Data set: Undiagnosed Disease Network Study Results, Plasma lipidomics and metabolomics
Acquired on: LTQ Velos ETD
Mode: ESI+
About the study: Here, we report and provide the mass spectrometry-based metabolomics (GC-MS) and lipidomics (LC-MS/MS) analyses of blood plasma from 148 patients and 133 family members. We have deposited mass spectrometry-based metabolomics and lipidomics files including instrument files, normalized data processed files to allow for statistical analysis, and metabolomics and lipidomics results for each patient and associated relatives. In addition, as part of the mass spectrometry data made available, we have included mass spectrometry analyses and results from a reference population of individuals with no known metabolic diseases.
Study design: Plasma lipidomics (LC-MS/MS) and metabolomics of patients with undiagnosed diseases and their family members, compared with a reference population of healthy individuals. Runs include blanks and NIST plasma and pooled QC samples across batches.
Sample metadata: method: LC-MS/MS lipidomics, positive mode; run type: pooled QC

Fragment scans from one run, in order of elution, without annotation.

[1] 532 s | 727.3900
strong (>30%): 481.4129 483.3266 597.3192 629.2687 639.4332 667.5446 669.4870 709.5335
medium (5-30%): 309.1429 539.4169 668.7136 683.1554 691.5652 710.5510

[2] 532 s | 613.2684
strong (>30%): 313.1203 557.2076
medium (5-30%): 181.0263 189.0314 227.0473 245.0942 283.1099 369.1831 501.1446 613.2701

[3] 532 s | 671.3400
strong (>30%): 369.1829 370.1864 558.2102 614.2727 615.2764
medium (5-30%): 181.0262 283.2636 313.1202 314.1238 371.1888 557.2072 559.2126 613.2681 671.3359

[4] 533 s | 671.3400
strong (>30%): 614.3912 615.2536
medium (5-30%): 283.2878 370.2345 558.2853 613.6727 653.4946
weak (<5%): 369.2177

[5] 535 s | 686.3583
strong (>30%): 133.0863 187.1124
medium (5-30%): 117.0902 123.0795 177.1123 184.0733 195.0993 204.1117 269.1919 332.7612 357.0733 389.2300 450.0673 569.3824

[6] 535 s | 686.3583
strong (>30%): 669.5394
medium (5-30%): 459.3557 651.4764 668.6101
weak (<5%): 625.5328 667.5024

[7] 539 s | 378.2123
strong (>30%): 99.0178 141.1178 157.0800 248.1815 360.2917 361.2445
medium (5-30%): 97.0596 101.1300 113.0679 115.0902 179.1232 195.1927 343.2066 359.4365

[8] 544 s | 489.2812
strong (>30%): 146.9820 342.3090 489.2835
medium (5-30%): 147.9852 341.3061 343.3122 444.2577
weak (<5%): 148.9860 335.1164 445.3357

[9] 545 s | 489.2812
strong (>30%): 146.9549 342.3214 471.4175 472.3104 480.7648
medium (5-30%): 343.3667 364.3610 401.2089 429.2517 443.3245 444.3950 445.2875 453.3371 470.5330

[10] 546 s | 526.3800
strong (>30%): 507.4088 508.3635
medium (5-30%): 184.0616 185.0640

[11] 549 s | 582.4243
strong (>30%): 565.5010
medium (5-30%): 283.3156 524.4470 564.8609

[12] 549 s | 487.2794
strong (>30%): 341.3203 487.2855
medium (5-30%): 146.9319 443.3074
weak (<5%): 363.2865 469.3990 470.3255

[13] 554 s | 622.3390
strong (>30%): 562.3605
medium (5-30%): 503.2161 506.2724 561.7172 563.3028 603.4791 604.5274 605.4522 613.1122
weak (<5%): 459.1906 481.4346 587.4886

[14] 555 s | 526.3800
strong (>30%): 184.0382 507.4395 508.3906
medium (5-30%): 185.0398 186.0696
weak (<5%): 506.4161 509.4398

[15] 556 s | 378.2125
strong (>30%): 99.0200 115.0716 141.0795 157.1121 360.2791 361.2962
medium (5-30%): 101.1093 113.0905 123.0805 195.1746 248.1239 318.0924 343.2411 359.2034

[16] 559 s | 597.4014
strong (>30%): 219.1612
medium (5-30%): 579.6598 580.3990
weak (<5%): 524.2672

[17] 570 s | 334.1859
strong (>30%): 316.2451 317.1783
medium (5-30%): 97.0343 99.0679 101.0845 109.1426 113.0910 115.0783 149.0072 157.1761 167.0793 169.1607 171.1747 299.2196

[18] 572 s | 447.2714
strong (>30%): 318.2198 413.3043 430.4963 431.2528
medium (5-30%): 99.0288 113.1358 115.0650 123.1499 157.0730 169.0776 371.3120 388.2812 429.3849 432.1566

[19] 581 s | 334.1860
strong (>30%): 169.1951 171.1400 215.1938 316.2202 317.1539
medium (5-30%): 97.1183 99.1033 101.1377 109.1400 113.0987 115.1174 125.1052 157.1425 167.1720

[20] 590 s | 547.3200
strong (>30%): 528.5114 529.3872 530.3180
medium (5-30%): 309.2912 417.3432 447.2396 459.2379 485.4998 487.2218 488.4448 489.3336 503.2676 511.4081 512.2151

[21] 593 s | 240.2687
strong (>30%): 194.1465 222.2464 223.1314
medium (5-30%): 110.0362 125.1215 133.1399 134.1246 165.1307 178.2025 179.1876 182.1957 195.1872 199.1522 204.1673

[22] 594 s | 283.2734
strong (>30%): 240.2984 266.2583
medium (5-30%): 247.2419 248.2748 265.2108
weak (<5%): 177.1883

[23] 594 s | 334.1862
strong (>30%): 113.0807 316.2063 317.2273
medium (5-30%): 97.1038 99.1343 101.0023 111.0648 115.1432 157.0772 167.1076 169.1498 215.2112 274.1389 299.2433

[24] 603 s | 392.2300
strong (>30%): 113.0872 149.0186 280.1533 357.1633 374.2907 375.2102
medium (5-30%): 99.0847 149.9651 157.0515 167.0090 195.1261 279.2721 356.3605 373.4318

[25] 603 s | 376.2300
strong (>30%): 99.0656 157.0323 341.1242 359.1825
medium (5-30%): 97.1095 111.1445 113.1140 115.1316 125.1312 299.1465 313.2097 316.3211 357.4381 358.4008

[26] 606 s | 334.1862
strong (>30%): 97.0673 317.2386
medium (5-30%): 99.0347 101.0826 113.0468 115.0879 141.1002 155.1486 157.0299 169.0976 171.1996 215.0888 274.1858 299.1221

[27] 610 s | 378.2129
strong (>30%): 97.0807 99.0602 115.0407 141.1311 157.0436 248.2341 359.4056 360.3213 361.1940
medium (5-30%): 101.1064 111.1110 195.0371 318.0443 343.2701

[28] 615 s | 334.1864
strong (>30%): 316.2032 317.2517
medium (5-30%): 99.0856 109.0704 111.1520 113.1088 115.1176 123.0204 149.1024 157.0102 169.0814 171.0490 215.1653 299.0904

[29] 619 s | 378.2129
strong (>30%): 97.1146 99.0278 101.0779 111.1133 113.0694 115.0804 123.0790 141.1495 157.0647 317.9698 343.1608 359.4021 360.2457 361.1866

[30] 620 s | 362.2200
strong (>30%): 345.1388
medium (5-30%): 97.0960 99.0379 101.0353 113.0986 123.1484 132.1703 133.1207 141.0502 157.1368 302.1149 327.2248 343.1468 344.2537

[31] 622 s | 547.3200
strong (>30%): 528.5307 529.4833 530.3847
medium (5-30%): 389.3955 417.2847 431.2530 459.4287 473.3068 487.3112 488.3377 489.3204 503.4495 511.6649 515.4994

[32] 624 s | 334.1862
strong (>30%): 101.0593 316.2938 317.2280
medium (5-30%): 97.0904 99.0670 109.0683 113.0605 115.1142 157.0375 167.2126 169.1970 171.1222 215.1355 299.2634

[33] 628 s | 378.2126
strong (>30%): 99.1215 157.0159 343.1641 360.2775 361.1914
medium (5-30%): 97.0692 101.0884 111.1409 123.1145 141.0775 165.1572 248.1961 318.1415 359.2866

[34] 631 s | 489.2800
strong (>30%): 471.3188 472.2626 480.8422
medium (5-30%): 317.0445 327.2406 335.1469 359.1663 377.1617 401.2884 429.2479 443.2959 453.4079 454.3221 470.4257

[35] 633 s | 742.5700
strong (>30%): 311.3499 725.6754
medium (5-30%): 725.0015
weak (<5%): 443.3826

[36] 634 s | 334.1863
strong (>30%): 316.2393 317.1478
medium (5-30%): 97.1200 99.0711 101.1294 113.0724 115.1331 149.0938 157.1713 167.1521 171.1737 215.1971 257.0682 299.1718

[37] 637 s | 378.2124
strong (>30%): 99.0794 115.1556 157.1577 359.4435 360.2648 361.2670
medium (5-30%): 97.0874 101.1372 113.1182 123.1209 141.1540 247.9824 318.3176 343.2488

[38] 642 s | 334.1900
strong (>30%): 316.2097 317.1533
medium (5-30%): 97.0509 101.0861 109.0797 113.1114 115.1511 149.0943 157.1399 169.0395 171.1288 215.1378 271.1666 299.1547

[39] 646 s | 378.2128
strong (>30%): 99.0775 157.1539 360.2672 361.2988
medium (5-30%): 97.0805 101.0731 111.0874 113.1227 123.1487 141.0884 195.2471 248.1948 318.1650 359.3159

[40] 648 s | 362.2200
strong (>30%): 345.2006
medium (5-30%): 99.0291 101.0676 111.1434 113.1118 141.1559 157.1138 243.0868 299.2106 326.2765 327.1961 343.4040 344.2772
weak (<5%): 318.2972

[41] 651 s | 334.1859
strong (>30%): 101.1401 169.1104 171.0267 316.3056 317.1676
medium (5-30%): 97.1282 99.0976 109.1328 113.0544 115.1380 157.1407 257.1135 274.1520 299.0216

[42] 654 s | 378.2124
strong (>30%): 97.0544 99.1011 157.1021 343.1737 359.3722 360.3073 361.2448
medium (5-30%): 111.1358 113.1327 115.0585 123.0937 141.1833 248.2556 318.0965

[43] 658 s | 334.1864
strong (>30%): 316.3335 317.2765
medium (5-30%): 99.0963 101.0547 109.1508 113.0259 115.1512 123.1373 157.0522 167.1486 169.1683 171.0876 215.1880 299.2159

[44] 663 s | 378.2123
strong (>30%): 97.1193 113.0623 115.1260 157.1798 360.3029 361.2252
medium (5-30%): 101.1288 111.1338 125.0558 141.1719 195.1672 248.1788 318.2375 343.3556

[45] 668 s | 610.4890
strong (>30%): 311.3654 593.5735
medium (5-30%): 592.9719

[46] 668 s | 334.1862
strong (>30%): 316.2518 317.1815
medium (5-30%): 97.1338 99.0577 109.1132 113.1390 115.1202 123.0780 141.0734 149.0498 167.1148 169.1894 171.0515 299.1018

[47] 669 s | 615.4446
strong (>30%): 597.4847 598.4546
medium (5-30%): 311.2657 415.3365 485.3040 557.2963 596.5931

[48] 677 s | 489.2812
strong (>30%): 317.0100 377.1205 471.3867
medium (5-30%): 335.0332 359.1735 401.3648 429.2444 431.3123 433.3594 445.2740 453.2692 470.4590 472.3589 480.8999

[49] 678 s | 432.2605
strong (>30%): 415.3240 416.3239
medium (5-30%): 275.0671 311.3409 312.3184 313.3583 345.2592 373.1829 375.2315 387.2640 389.1225 397.3600 398.2217 414.4753

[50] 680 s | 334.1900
strong (>30%): 316.2361 317.1410
medium (5-30%): 97.0969 99.0575 101.0525 113.1259 115.1476 125.1533 157.1554 167.0792 169.1306 171.1802 215.1452 299.2889

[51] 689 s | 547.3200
strong (>30%): 528.6017 529.4885
medium (5-30%): 417.3644 459.3628 487.3552 489.2989 501.5204 511.4729 512.3523 515.3997 530.4676
weak (<5%): 470.3997 503.3804 510.6190

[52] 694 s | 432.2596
strong (>30%): 415.3378 416.2277
medium (5-30%): 312.3251 319.2690 321.0512 345.2743 373.2113 375.2589 387.3241 389.3135 397.3354 398.2169 401.3589
weak (<5%): 322.8625

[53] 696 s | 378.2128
strong (>30%): 97.1139 99.0335 113.1155 115.1293 157.0626 248.2540 359.3314 360.3697 361.2058
medium (5-30%): 111.1493 123.0846 141.1450 318.2245 343.2133

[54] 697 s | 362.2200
strong (>30%): 345.1598
medium (5-30%): 97.1358 99.0531 101.0414 111.0720 112.9661 115.1168 123.0676 157.0815 181.1429 285.1798 327.1115 343.3171 344.3600

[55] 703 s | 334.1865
strong (>30%): 97.1306 316.1363 317.2258
medium (5-30%): 99.1036 111.1273 113.0544 115.1295 141.0880 149.1303 157.1389 169.1969 171.0566 257.0264 299.2880

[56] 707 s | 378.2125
strong (>30%): 99.0391 113.0608 115.0648 248.2511 343.2060 360.3322 361.2701
medium (5-30%): 101.1234 123.1386 141.1497 157.0880 195.1505 318.3424 342.1285

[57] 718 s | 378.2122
strong (>30%): 99.0531 157.1523 359.3121 360.2967 361.2483
medium (5-30%): 111.1329 113.1100 123.1460 125.1206 141.0790 248.1711 318.1726 334.0399 343.2466

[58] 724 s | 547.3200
strong (>30%): 528.6273 529.5217 530.3664
medium (5-30%): 417.1750 459.3664 487.4550 489.4213 503.2731 511.3678 512.2858
weak (<5%): 303.1945 311.3887 427.2782 501.4344

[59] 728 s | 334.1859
strong (>30%): 171.1339 316.2308 317.1627
medium (5-30%): 97.1073 99.1382 100.9988 113.0475 115.0410 149.0668 157.0570 167.1624 169.0733 215.2187 299.1999

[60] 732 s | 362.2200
strong (>30%): 344.3670 345.2143
medium (5-30%): 97.0495 101.1061 111.1422 123.1010 132.1630 157.1870 181.1719 260.2780 285.1643 302.1181 326.3257 327.2556

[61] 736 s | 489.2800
strong (>30%): 317.1107 377.1014 471.4248 472.2849 480.8388
medium (5-30%): 335.1558 359.2112 373.1586 429.2760 431.2128 453.4743 454.3801 457.3853 470.7022

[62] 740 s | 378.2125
strong (>30%): 97.0563 99.0236 156.9734 360.2329 361.1688
medium (5-30%): 101.1344 111.0831 113.1535 115.1101 123.0743 141.1284 248.1905 318.1204 343.2354

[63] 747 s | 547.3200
strong (>30%): 528.7004 529.4784 530.3945
medium (5-30%): 303.1087 305.2208 417.2397 453.3269 459.3858 487.2146 489.2434 503.4285 511.3272 512.3159 515.4236

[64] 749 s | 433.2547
strong (>30%): 415.3283 416.2659
medium (5-30%): 289.2601 312.3783 313.3582 320.9587 345.2535 373.1932 375.2977 397.3643 398.3293 401.4052 405.4628 414.4764

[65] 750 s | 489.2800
strong (>30%): 317.0989 377.2177 471.4153 472.3998 480.9590
medium (5-30%): 335.1819 359.2592 401.3112 429.0838 431.4270 445.3330 453.3530 454.2997 470.5336

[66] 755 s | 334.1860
strong (>30%): 101.0643 316.1643 317.1626
medium (5-30%): 99.1122 109.1098 111.0839 113.1429 115.1493 149.1165 157.0628 169.1283 171.2182 215.1678 299.2707

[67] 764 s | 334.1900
strong (>30%): 101.1315 316.2397 317.2610
medium (5-30%): 113.1551 115.1172 127.1114 131.1116 139.0086 149.1630 156.9864 169.1421 171.1824 215.2742 299.2749

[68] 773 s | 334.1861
strong (>30%): 169.0507 316.3103 317.1779
medium (5-30%): 99.0410 101.0932 113.1159 115.1244 123.1157 157.0748 171.1390 187.0039 215.1285 243.0496 299.1526

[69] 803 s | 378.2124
strong (>30%): 99.0610 111.0926 115.0608 141.1109 157.0220 318.1322 343.2523 360.3007 361.1696
medium (5-30%): 101.0870 113.0682 123.1473 137.0823 248.1848

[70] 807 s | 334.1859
strong (>30%): 97.0615 113.1237 157.1548 167.1584 316.2319 317.2461
medium (5-30%): 109.1386 115.0255 149.1172 169.1962 171.1514 204.1539 257.1534 299.2515

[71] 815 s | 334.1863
strong (>30%): 171.1463 316.3562 317.1852
medium (5-30%): 97.0953 99.0556 101.1005 109.1113 111.1391 113.1088 115.1454 169.0838 215.2065 274.2498 299.1357

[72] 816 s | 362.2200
strong (>30%): 344.2790 345.2023
medium (5-30%): 97.1344 113.1017 115.1339 123.1370 157.1173 260.2870 285.2505 299.3506 302.2155 327.2569
weak (<5%): 141.1698 232.1638

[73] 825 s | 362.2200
strong (>30%): 345.1804
medium (5-30%): 101.0819 111.1087 113.0453 123.1332 141.1045 157.0399 181.0965 215.0989 260.2177 285.1378 302.1948 327.2730 344.3230

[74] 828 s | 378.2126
strong (>30%): 97.1334 99.0410 141.0670 157.1358 194.9832 360.2304 361.2089
medium (5-30%): 101.1347 113.1114 115.1061 123.1445 159.0813 248.2456 359.3160

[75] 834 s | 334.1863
strong (>30%): 316.1620 317.2123
medium (5-30%): 101.1152 109.0686 111.0879 113.1030 114.9566 149.0785 167.0655 169.1276 170.9931 215.2221 298.0953 299.1927

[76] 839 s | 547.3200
strong (>30%): 528.5173 529.4369 530.3182
medium (5-30%): 305.1184 417.2899 428.9085 459.3099 485.4138 487.0998 489.3486 503.4635 511.2907 512.4047 515.3487

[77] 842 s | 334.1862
strong (>30%): 316.3686 317.2462
medium (5-30%): 97.0906 99.0493 109.1100 113.1451 115.1091 123.1420 149.0923 157.0484 167.0603 169.1468 215.2489 299.2496

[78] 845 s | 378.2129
strong (>30%): 97.1209 99.0698 115.0605 157.1237 248.1858 343.1262 360.2665 361.1700
medium (5-30%): 101.0488 111.1237 113.1530 141.0579 195.0833 318.2068

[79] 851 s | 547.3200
strong (>30%): 528.6489 529.4573 530.3987
medium (5-30%): 361.2668 417.3268 433.4001 435.2559 459.2965 487.2578 489.3817 503.3881 511.6147 512.3115 515.5228

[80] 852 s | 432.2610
strong (>30%): 127.1039 141.1379 275.0686 289.0957 293.1784 307.1626 415.3474 416.2901
medium (5-30%): 149.0874 320.9437 373.1256 397.2378 398.2199 414.4046

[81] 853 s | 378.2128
strong (>30%): 99.0704 113.0294 115.1409 157.1628 248.1737 360.3358 361.1738
medium (5-30%): 101.1384 123.1461 131.1080 273.3078 318.2806 343.2672 359.4082

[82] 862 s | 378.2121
strong (>30%): 99.0261 157.1749 318.2754 360.2704 361.1753
medium (5-30%): 113.1546 114.9897 123.1006 141.0977 159.1882 248.1924 342.3992 343.1929 359.4324

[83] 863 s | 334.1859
strong (>30%): 97.1045 101.1331 171.0379 316.2545 317.2126
medium (5-30%): 99.1275 111.0642 141.1214 157.1692 167.1227 169.1990 215.2466 271.2650 299.1917

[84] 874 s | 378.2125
strong (>30%): 97.0852 99.0330 157.0785 248.0541 318.1903 360.2949 361.2787
medium (5-30%): 111.1485 113.0517 115.0231 141.0846 195.2081 343.3674 359.3919

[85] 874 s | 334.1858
strong (>30%): 171.1874 316.1710 317.1378
medium (5-30%): 101.0431 109.1333 113.0869 115.1514 149.1256 157.0785 167.1534 169.0865 215.0911 257.1721 299.1273

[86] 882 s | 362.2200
strong (>30%): 344.2908 345.2147
medium (5-30%): 97.1203 99.0892 113.0327 115.1085 123.0623 141.1002 157.0687 181.1492 232.1550 299.1584 302.2744 327.1624

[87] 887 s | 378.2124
strong (>30%): 97.1283 98.9997 113.0479 114.9620 123.1534 157.1507 318.2743 343.2086 360.2523 361.2402
medium (5-30%): 101.0718 141.0762 248.1398 342.2591

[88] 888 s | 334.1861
strong (>30%): 316.2792 317.1582
medium (5-30%): 101.1391 109.1210 111.1519 137.1740 149.1926 157.1709 167.1805 169.1372 171.1541 215.2089 274.2111 299.1290

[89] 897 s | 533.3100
strong (>30%): 473.2703 515.4100 516.2903 524.8145
medium (5-30%): 403.2851 417.0125 433.3658 445.2867 475.2840 489.2410 497.2082 498.3222 501.5045 514.5472

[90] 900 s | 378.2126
strong (>30%): 115.0875 157.0316 248.2265 318.2700 359.3840 360.2952 361.2796
medium (5-30%): 101.1278 111.0936 113.1523 141.0757 142.1162 195.1348 343.2238

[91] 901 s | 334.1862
strong (>30%): 316.2711 317.2351
medium (5-30%): 97.0692 99.0751 109.1288 113.0071 115.0936 123.0137 149.1613 167.1145 169.1292 171.2104 215.1550 299.2444
